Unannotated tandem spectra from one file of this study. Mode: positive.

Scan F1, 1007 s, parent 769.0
pic 454.2 intensité 14.9
pic 567.6 intensité 14.8
pic 568.4 intensité 86.5
pic 569.4 intensité 23.0
pic 649.5 intensité 23.3
pic 650.3 intensité 95.5
pic 651.4 intensité 51.1
pic 652.4 intensité 14.5
pic 667.4 intensité 22.4
pic 668.4 intensité 33.8
pic 733.4 intensité 18.0
pic 750.5 intensité 53.4
pic 751.4 intensité 100.0
pic 752.4 intensité 29.4

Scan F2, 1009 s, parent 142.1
pic 73.9 intensité 21.2
pic 74.9 intensité 64.8
pic 95.9 intensité 26.9
pic 96.9 intensité 100.0
pic 97.9 intensité 2.2
pic 100.9 intensité 3.8
pic 114.9 intensité 3.0
pic 123.9 intensité 3.6

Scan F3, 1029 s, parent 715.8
pic 315.3 intensité 2.9
pic 319.2 intensité 100.0
pic 320.2 intensité 11.5
pic 397.2 intensité 92.0
pic 398.2 intensité 17.7
pic 401.2 intensité 59.3
pic 402.2 intensité 14.6
pic 514.4 intensité 4.0
pic 515.3 intensité 67.3
pic 516.3 intensité 14.3
pic 519.4 intensité 6.0
pic 596.4 intensité 6.5
pic 597.3 intensité 83.8
pic 598.3 intensité 22.7

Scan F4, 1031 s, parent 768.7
pic 454.2 intensité 14.5
pic 554.3 intensité 13.4
pic 567.5 intensité 14.1
pic 568.4 intensité 95.5
pic 622.4 intensité 13.0
pic 649.4 intensité 21.3
pic 650.3 intensité 100.0
pic 651.4 intensité 32.4
pic 667.4 intensité 21.2
pic 668.4 intensité 34.3
pic 733.4 intensité 22.3
pic 749.6 intensité 12.7
pic 750.5 intensité 60.5
pic 751.4 intensité 95.9

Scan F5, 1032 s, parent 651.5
pic 350.3 intensité 2.3
pic 468.3 intensité 4.0
pic 523.4 intensité 5.2
pic 550.6 intensité 3.3
pic 551.3 intensité 100.0
pic 552.3 intensité 16.4
pic 622.3 intensité 76.7
pic 623.3 intensité 17.0
pic 632.4 intensité 4.9
pic 633.6 intensité 3.4
pic 634.4 intensité 4.5

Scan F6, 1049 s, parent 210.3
pic 84.0 intensité 4.5
pic 110.0 intensité 35.5
pic 125.1 intensité 8.9
pic 136.1 intensité 5.2
pic 146.0 intensité 8.9
pic 153.0 intensité 5.6
pic 164.0 intensité 13.8
pic 165.9 intensité 25.2
pic 181.0 intensité 76.6
pic 182.0 intensité 16.7
pic 183.1 intensité 7.6
pic 191.0 intensité 6.6
pic 192.0 intensité 100.0
pic 192.9 intensité 10.4

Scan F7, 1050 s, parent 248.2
pic 118.0 intensité 100.0
pic 121.0 intensité 47.2
pic 132.9 intensité 92.4
pic 136.0 intensité 37.9
pic 150.0 intensité 82.8
pic 178.0 intensité 58.4
pic 192.1 intensité 53.1
pic 193.1 intensité 43.1
pic 204.1 intensité 63.4
pic 219.1 intensité 48.8
pic 220.1 intensité 49.4
pic 229.0 intensité 54.4
pic 230.1 intensité 76.2
pic 231.1 intensité 43.8

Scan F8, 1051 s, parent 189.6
pic 59.9 intensité 17.5
pic 85.9 intensité 4.2
pic 112.1 intensité 2.6
pic 123.9 intensité 6.9
pic 124.9 intensité 6.0
pic 129.1 intensité 7.7
pic 129.9 intensité 27.3
pic 143.0 intensité 8.4
pic 144.0 intensité 8.7
pic 146.9 intensité 6.7
pic 157.9 intensité 7.6
pic 171.0 intensité 100.0
pic 172.0 intensité 25.0
pic 173.0 intensité 5.5

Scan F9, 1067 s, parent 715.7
pic 283.2 intensité 2.8
pic 319.3 intensité 100.0
pic 320.3 intensité 7.7
pic 396.5 intensité 2.8
pic 397.3 intensité 80.2
pic 398.3 intensité 6.7
pic 401.3 intensité 54.7
pic 402.3 intensité 5.6
pic 515.4 intensité 50.7
pic 516.4 intensité 8.1
pic 519.4 intensité 3.9
pic 596.4 intensité 4.5
pic 597.4 intensité 64.4
pic 598.3 intensité 8.0

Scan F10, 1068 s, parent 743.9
pic 319.2 intensité 100.0
pic 320.3 intensité 14.0
pic 401.3 intensité 60.2
pic 402.3 intensité 10.1
pic 425.3 intensité 98.3
pic 426.3 intensité 27.3
pic 519.3 intensité 17.5
pic 542.4 intensité 5.1
pic 543.4 intensité 58.7
pic 544.4 intensité 13.1
pic 624.3 intensité 7.7
pic 625.4 intensité 91.6
pic 626.5 intensité 22.3
pic 725.4 intensité 9.7

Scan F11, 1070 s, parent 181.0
pic 112.0 intensité 6.5
pic 119.0 intensité 19.0
pic 120.0 intensité 12.1
pic 125.0 intensité 12.6
pic 135.1 intensité 5.5
pic 136.0 intensité 9.7
pic 136.9 intensité 27.6
pic 138.0 intensité 10.2
pic 139.0 intensité 6.0
pic 153.1 intensité 10.7
pic 154.0 intensité 16.1
pic 162.0 intensité 37.1
pic 163.0 intensité 100.0
pic 164.1 intensité 11.9

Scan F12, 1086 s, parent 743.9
pic 284.1 intensité 4.9
pic 319.2 intensité 85.0
pic 320.3 intensité 15.4
pic 401.2 intensité 70.4
pic 402.2 intensité 11.1
pic 425.2 intensité 100.0
pic 426.3 intensité 16.4
pic 519.3 intensité 15.2
pic 543.4 intensité 59.3
pic 544.3 intensité 15.0
pic 624.3 intensité 7.4
pic 625.4 intensité 75.2
pic 626.5 intensité 19.3
pic 725.5 intensité 6.5

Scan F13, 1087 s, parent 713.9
pic 303.2 intensité 42.8
pic 319.2 intensité 81.6
pic 385.3 intensité 73.0
pic 386.3 intensité 10.5
pic 395.3 intensité 84.8
pic 396.3 intensité 15.4
pic 401.2 intensité 43.3
pic 503.3 intensité 17.6
pic 513.4 intensité 69.0
pic 514.5 intensité 13.7
pic 594.4 intensité 13.7
pic 595.4 intensité 100.0
pic 596.4 intensité 21.8
pic 695.5 intensité 19.8

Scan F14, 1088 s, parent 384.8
pic 140.0 intensité 30.1
pic 203.0 intensité 94.3
pic 203.9 intensité 100.0
pic 267.2 intensité 4.3
pic 269.1 intensité 3.7
pic 324.0 intensité 5.2
pic 325.2 intensité 3.7
pic 339.2 intensité 2.4
pic 340.1 intensité 4.8
pic 365.1 intensité 3.1
pic 366.1 intensité 19.3
pic 367.2 intensité 8.1
pic 368.2 intensité 3.3

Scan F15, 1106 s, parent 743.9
pic 284.3 intensité 3.2
pic 319.2 intensité 100.0
pic 320.3 intensité 3.0
pic 343.4 intensité 3.9
pic 401.2 intensité 60.1
pic 423.3 intensité 3.5
pic 424.3 intensité 3.9
pic 425.3 intensité 98.6
pic 519.4 intensité 9.8
pic 542.4 intensité 6.0
pic 543.4 intensité 76.1
pic 624.4 intensité 8.4
pic 625.3 intensité 91.8
pic 725.6 intensité 6.0

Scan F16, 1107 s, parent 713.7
pic 303.2 intensité 46.8
pic 319.3 intensité 69.0
pic 320.3 intensité 11.6
pic 385.2 intensité 76.3
pic 395.2 intensité 76.1
pic 396.1 intensité 13.5
pic 401.2 intensité 40.5
pic 503.4 intensité 12.8
pic 513.4 intensité 56.4
pic 514.6 intensité 18.8
pic 594.4 intensité 15.0
pic 595.4 intensité 100.0
pic 596.4 intensité 36.7
pic 695.6 intensité 12.2

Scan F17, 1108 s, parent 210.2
pic 83.9 intensité 6.0
pic 109.9 intensité 30.5
pic 125.1 intensité 11.6
pic 136.1 intensité 7.6
pic 146.0 intensité 9.2
pic 153.0 intensité 5.5
pic 164.0 intensité 14.7
pic 166.0 intensité 28.9
pic 181.0 intensité 85.5
pic 181.9 intensité 17.1
pic 183.1 intensité 9.7
pic 191.0 intensité 9.5
pic 192.0 intensité 100.0
pic 193.0 intensité 8.6

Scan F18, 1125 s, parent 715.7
pic 283.3 intensité 3.4
pic 319.4 intensité 100.0
pic 320.3 intensité 7.9
pic 385.3 intensité 3.1
pic 397.4 intensité 88.6
pic 398.3 intensité 9.2
pic 401.3 intensité 48.5
pic 402.3 intensité 6.7
pic 515.4 intensité 45.2
pic 516.4 intensité 8.1
pic 519.5 intensité 3.4
pic 596.4 intensité 4.0
pic 597.4 intensité 55.4
pic 598.3 intensité 8.6

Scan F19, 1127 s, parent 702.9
pic 201.1 intensité 4.6
pic 319.2 intensité 18.3
pic 320.2 intensité 3.0
pic 383.2 intensité 14.3
pic 384.3 intensité 3.3
pic 401.3 intensité 10.1
pic 501.5 intensité 11.2
pic 502.4 intensité 2.8
pic 519.4 intensité 100.0
pic 520.3 intensité 26.7
pic 583.3 intensité 19.0
pic 584.4 intensité 4.6
pic 657.4 intensité 4.9
pic 683.4 intensité 4.3

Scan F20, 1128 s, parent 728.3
pic 267.2 intensité 12.2
pic 303.2 intensité 56.0
pic 319.2 intensité 36.2
pic 385.2 intensité 98.7
pic 386.2 intensité 10.5
pic 401.2 intensité 17.4
pic 409.3 intensité 60.3
pic 410.3 intensité 8.2
pic 527.4 intensité 53.3
pic 528.4 intensité 8.0
pic 543.4 intensité 12.8
pic 609.3 intensité 100.0
pic 610.4 intensité 15.4
pic 709.5 intensité 12.2

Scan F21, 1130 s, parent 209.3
pic 83.9 intensité 13.4
pic 110.0 intensité 4.8
pic 125.0 intensité 25.2
pic 136.0 intensité 8.1
pic 152.9 intensité 11.7
pic 163.0 intensité 5.6
pic 164.0 intensité 12.6
pic 165.1 intensité 5.0
pic 166.0 intensité 27.1
pic 181.0 intensité 100.0
pic 182.1 intensité 6.3
pic 189.9 intensité 16.9
pic 191.0 intensité 18.5
pic 192.0 intensité 64.9

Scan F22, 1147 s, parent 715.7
pic 319.3 intensité 100.0
pic 320.3 intensité 11.0
pic 397.3 intensité 95.7
pic 398.3 intensité 14.5
pic 401.2 intensité 61.2
pic 402.3 intensité 9.1
pic 514.5 intensité 3.4
pic 515.4 intensité 60.2
pic 516.4 intensité 12.6
pic 519.4 intensité 4.1
pic 595.4 intensité 3.6
pic 596.4 intensité 6.1
pic 597.4 intensité 80.0
pic 598.4 intensité 13.2

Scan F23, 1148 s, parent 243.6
pic 84.0 intensité 5.7
pic 111.9 intensité 5.1
pic 129.0 intensité 10.1
pic 130.1 intensité 5.3
pic 147.0 intensité 8.5
pic 184.2 intensité 7.7
pic 185.0 intensité 34.5
pic 200.0 intensité 5.1
pic 209.2 intensité 5.8
pic 214.1 intensité 6.7
pic 225.0 intensité 56.7
pic 226.1 intensité 100.0
pic 227.0 intensité 79.8
pic 235.5 intensité 5.6

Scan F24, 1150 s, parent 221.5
pic 104.0 intensité 26.2
pic 116.9 intensité 61.8
pic 118.0 intensité 11.7
pic 132.9 intensité 34.5
pic 134.1 intensité 8.4
pic 161.0 intensité 12.0
pic 163.1 intensité 9.7
pic 175.1 intensité 16.7
pic 176.0 intensité 100.0
pic 177.1 intensité 32.6
pic 178.1 intensité 4.6
pic 202.2 intensité 11.2
pic 203.1 intensité 81.8
pic 204.1 intensité 16.2

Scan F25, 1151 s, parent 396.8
pic 161.0 intensité 4.4
pic 233.2 intensité 3.0
pic 238.1 intensité 12.7
pic 239.1 intensité 26.2
pic 240.1 intensité 11.5
pic 252.1 intensité 7.6
pic 253.1 intensité 15.2
pic 254.1 intensité 7.5
pic 337.3 intensité 3.0
pic 363.3 intensité 8.4
pic 378.3 intensité 7.7
pic 379.3 intensité 7.9
pic 380.2 intensité 100.0
pic 381.3 intensité 14.4

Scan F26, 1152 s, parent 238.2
pic 91.9 intensité 39.1
pic 93.0 intensité 11.3
pic 146.9 intensité 8.4
pic 161.1 intensité 6.3
pic 171.1 intensité 7.3
pic 208.9 intensité 10.4
pic 210.1 intensité 52.7
pic 211.1 intensité 100.0
pic 212.1 intensité 22.6
pic 220.0 intensité 13.7
pic 221.0 intensité 23.6
pic 222.0 intensité 59.3
pic 223.1 intensité 15.4
pic 224.1 intensité 28.6

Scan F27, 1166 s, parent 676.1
pic 338.3 intensité 100.0
pic 474.3 intensité 10.3
pic 556.4 intensité 14.3
pic 573.3 intensité 13.4
pic 574.3 intensité 13.1
pic 612.3 intensité 24.5
pic 613.3 intensité 16.8
pic 630.3 intensité 12.0
pic 631.2 intensité 15.6
pic 632.2 intensité 12.2
pic 656.4 intensité 29.7
pic 657.4 intensité 56.8
pic 658.3 intensité 38.3
pic 659.4 intensité 9.5

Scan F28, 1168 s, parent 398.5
pic 207.1 intensité 6.5
pic 241.3 intensité 6.4
pic 250.1 intensité 75.7
pic 251.1 intensité 11.1
pic 282.2 intensité 5.8
pic 283.1 intensité 8.2
pic 286.1 intensité 6.1
pic 298.0 intensité 43.3
pic 354.2 intensité 14.0
pic 355.2 intensité 6.7
pic 379.1 intensité 62.3
pic 380.1 intensité 100.0
pic 381.2 intensité 61.8
pic 382.1 intensité 84.3

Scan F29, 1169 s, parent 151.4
pic 71.0 intensité 31.3
pic 80.8 intensité 100.0
pic 95.0 intensité 6.7
pic 104.0 intensité 3.2
pic 104.9 intensité 14.5
pic 108.9 intensité 10.8
pic 110.0 intensité 35.0
pic 123.1 intensité 6.5
pic 128.0 intensité 5.7
pic 132.9 intensité 52.4
pic 133.9 intensité 82.8
pic 135.0 intensité 4.1
pic 138.9 intensité 4.1
pic 139.5 intensité 11.5

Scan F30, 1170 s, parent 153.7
pic 59.9 intensité 16.6
pic 92.1 intensité 2.1
pic 95.0 intensité 43.7
pic 109.0 intensité 2.4
pic 112.0 intensité 4.5
pic 123.1 intensité 4.0
pic 125.1 intensité 4.8
pic 126.0 intensité 16.9
pic 135.0 intensité 34.4
pic 136.0 intensité 100.0

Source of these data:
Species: Streptomyces coelicolor
Mass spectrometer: LTQ FT
Preparation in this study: nanoDESI-MS directly from colonies on agar; polar and non-polar extraction solvents; LTQ FT instrument.
Time: day 3
Method: nanoDESI-MS non-polar
Treatment: untreated control
Material: colony on agar
Project: Streptomyces coelicolor vs. bacterial signaling molecules
MassIVE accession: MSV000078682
